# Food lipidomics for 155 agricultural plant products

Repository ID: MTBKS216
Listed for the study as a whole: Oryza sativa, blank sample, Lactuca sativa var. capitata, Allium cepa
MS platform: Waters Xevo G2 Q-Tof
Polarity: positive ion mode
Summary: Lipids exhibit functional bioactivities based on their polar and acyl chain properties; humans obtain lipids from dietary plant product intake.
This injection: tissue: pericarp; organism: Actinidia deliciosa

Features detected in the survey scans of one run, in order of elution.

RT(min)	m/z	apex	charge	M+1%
8.01	910.783	1.1e3	-	-
8.01	831.701	7.5e2	-	-
8.01	1013.857	7.4e2	1	50
8.01	985.830	5.4e2	-	-
8.01	740.672	3.8e2	-	-
8.01	894.765	3.7e2	-	-
8.01	858.724	3.1e2	-	-
8.01	823.761	3.0e2	-	-
8.01	171.153	2.9e2	-	-
8.02	1012.839	9.0e2	-	-
8.02	737.663	6.2e2	-	-
8.02	709.675	3.8e2	-	-
8.02	301.214	3.0e2	-	-
8.02	128.111	3.0e2	-	-
8.03	738.667	6.4e2	-	-
8.03	199.172	3.2e2	-	-
8.04	188.961	7.3e2	-	-
8.04	701.643	5.4e2	-	-
8.04	812.669	4.5e2	-	-
8.06	149.023	7.4e2	-	-
8.06	862.754	6.7e2	-	-
8.06	814.666	5.9e2	-	-
8.06	707.680	4.1e2	-	-
8.06	970.801	3.4e2	-	-
8.06	815.704	2.9e2	-	-
8.06	980.832	2.8e2	-	-
8.07	858.761	7.7e2	-	-
8.07	1128.311	4.2e2	-	-
8.07	788.713	4.0e2	-	-
8.07	950.836	3.3e2	-	-
8.07	688.480	3.0e2	-	-
8.07	882.739	2.9e2	-	-
8.08	871.553	7.1e2	-	-
8.08	1130.320	6.1e2	-	-
8.08	774.705	5.1e2	-	-
8.08	830.712	5.0e2	-	-
8.08	796.750	4.6e2	-	-
8.08	971.810	3.5e2	-	-
8.08	714.639	2.8e2	-	-
8.09	783.729	9.8e2	-	-
8.09	660.626	9.7e2	1	25
8.09	967.816	9.1e2	-	-
8.09	729.650	4.1e2	-	-
8.09	701.690	3.3e2	-	-
8.09	880.760	3.2e2	-	-
8.10	169.130	7.0e2	-	-
8.10	728.669	6.0e2	-	-
8.10	1026.871	5.5e2	-	-
8.10	889.768	4.4e2	-	-
8.10	759.697	3.2e2	-	-
8.10	896.649	3.0e2	-	-
8.11	1012.861	8.9e2	-	-
8.11	755.717	5.0e2	-	-
8.11	953.830	4.9e2	-	-
8.11	668.599	3.0e2	-	-
8.11	993.823	2.8e2	-	-
8.11	926.787	7.9e2	-	-
8.11	725.653	7.8e2	-	-
8.11	301.218	4.2e2	-	-
8.12	129.103	4.0e2	-	-
8.12	889.800	3.2e2	-	-
8.13	965.839	6.1e2	-	-
8.13	142.122	4.3e2	-	-
8.13	155.122	3.2e2	-	-
8.13	928.736	3.0e2	-	-
8.14	169.135	9.9e2	-	-
8.14	901.707	5.1e2	-	-
8.14	683.643	4.4e2	-	-
8.14	690.517	3.6e2	-	-
8.14	199.167	3.1e2	-	-
8.15	1068.352	5.7e2	1	65
8.15	688.493	3.7e2	-	-
8.15	885.548	3.6e2	-	-
8.16	937.830	7.9e2	-	-
8.16	128.107	5.3e2	-	-
8.16	926.818	5.0e2	-	-
8.16	782.724	7.0e2	1	41
8.16	963.832	6.0e2	-	-
8.16	722.653	4.6e2	-	-
8.16	810.759	3.9e2	-	-
8.16	1071.337	3.6e2	-	-
8.16	139.120	3.4e2	-	-
8.16	705.628	3.1e2	-	-
8.17	149.024	7.2e2	-	-
8.17	796.734	6.7e2	-	-
8.17	722.661	4.9e2	-	-
8.17	708.657	8.1e2	1	36
8.17	891.820	4.1e2	-	-
8.17	726.662	3.7e2	-	-
8.17	912.815	3.2e2	-	-
8.17	118.087	2.9e2	-	-
8.17	824.760	2.9e2	-	-
8.17	860.781	7.9e2	1	48
8.17	891.771	5.7e2	-	-
8.17	771.526	4.7e2	-	-
8.17	962.832	4.5e2	-	-
8.17	1028.840	4.2e2	-	-
8.17	836.762	4.1e2	-	-
8.17	871.803	4.1e2	-	-
8.17	706.638	4.1e2	-	-
